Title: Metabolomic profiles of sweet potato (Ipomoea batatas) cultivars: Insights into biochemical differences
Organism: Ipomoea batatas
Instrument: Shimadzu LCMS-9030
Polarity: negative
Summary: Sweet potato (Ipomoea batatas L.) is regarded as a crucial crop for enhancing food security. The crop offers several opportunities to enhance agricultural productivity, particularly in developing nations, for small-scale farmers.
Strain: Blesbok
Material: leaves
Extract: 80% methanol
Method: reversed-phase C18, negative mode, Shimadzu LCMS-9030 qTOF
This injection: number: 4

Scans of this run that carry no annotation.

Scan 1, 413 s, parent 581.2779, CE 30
mz: [152.9930, 227.0056, 228.0101, 296.7721, 576.1552, 581.2758]
intensity: [4, 5, 7, 2, 3, 100]

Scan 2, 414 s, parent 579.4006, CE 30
mz: [125.0254, 164.9858, 166.9832, 225.0072, 226.0110, 227.0048, 277.2187, 299.0437, 300.0471, 301.0426]
intensity: [12, 19, 26, 56, 26, 100, 15, 12, 12, 30]

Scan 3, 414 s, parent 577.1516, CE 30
mz: [125.0239, 134.9753, 148.9912, 152.9862, 164.9862, 206.9968, 225.0076, 277.2175, 299.0445, 577.1472]
intensity: [8, 4, 9, 11, 28, 10, 100, 11, 23, 19]

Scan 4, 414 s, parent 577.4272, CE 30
mz: [122.9752, 125.0240, 134.9751, 148.9910, 152.9858, 164.9862, 206.9967, 225.0076, 277.2177, 299.0444]
intensity: [4, 8, 4, 9, 11, 31, 11, 100, 13, 24]

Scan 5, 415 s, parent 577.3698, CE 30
mz: [122.9753, 125.0240, 134.9754, 148.9912, 152.9859, 164.9860, 206.9969, 225.0075, 277.2178, 299.0445]
intensity: [4, 8, 5, 8, 11, 31, 10, 100, 10, 25]

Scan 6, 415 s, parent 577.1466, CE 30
mz: [122.9754, 125.0242, 134.9753, 148.9912, 152.9862, 164.9861, 206.9969, 225.0075, 277.2175, 299.0443]
intensity: [4, 7, 4, 9, 11, 30, 10, 100, 11, 25]

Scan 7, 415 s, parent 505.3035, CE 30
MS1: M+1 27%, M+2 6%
mz: [113.0236, 171.0045, 249.0613, 255.2324, 267.0739, 277.2165, 279.2330, 280.2373, 505.3026]
intensity: [17, 3, 8, 100, 11, 11, 12, 24, 19]

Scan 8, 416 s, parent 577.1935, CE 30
mz: [125.0240, 134.9753, 148.9910, 152.9861, 164.9861, 206.9971, 225.0075, 277.2175, 299.0443]
intensity: [8, 4, 10, 11, 32, 10, 100, 10, 27]

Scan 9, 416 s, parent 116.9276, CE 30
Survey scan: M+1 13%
mz: [100.9249]
intensity: [100]

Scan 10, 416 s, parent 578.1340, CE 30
mz: [125.0238, 148.9911, 152.9862, 164.9860, 206.9970, 225.0072, 226.0111, 278.2204, 299.0452, 300.0475]
intensity: [9, 8, 15, 29, 12, 100, 34, 9, 21, 13]

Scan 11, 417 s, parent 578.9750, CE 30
mz: [125.0238, 152.9862, 164.9858, 165.9881, 166.9824, 225.0072, 226.0096, 227.0049, 277.2166, 301.0439]
intensity: [13, 12, 18, 10, 30, 53, 36, 100, 15, 28]

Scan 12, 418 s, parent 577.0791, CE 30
mz: [125.0240, 148.9906, 152.9855, 164.9862, 206.9968, 225.0075, 277.2177, 299.0450]
intensity: [7, 9, 12, 28, 10, 100, 10, 26]
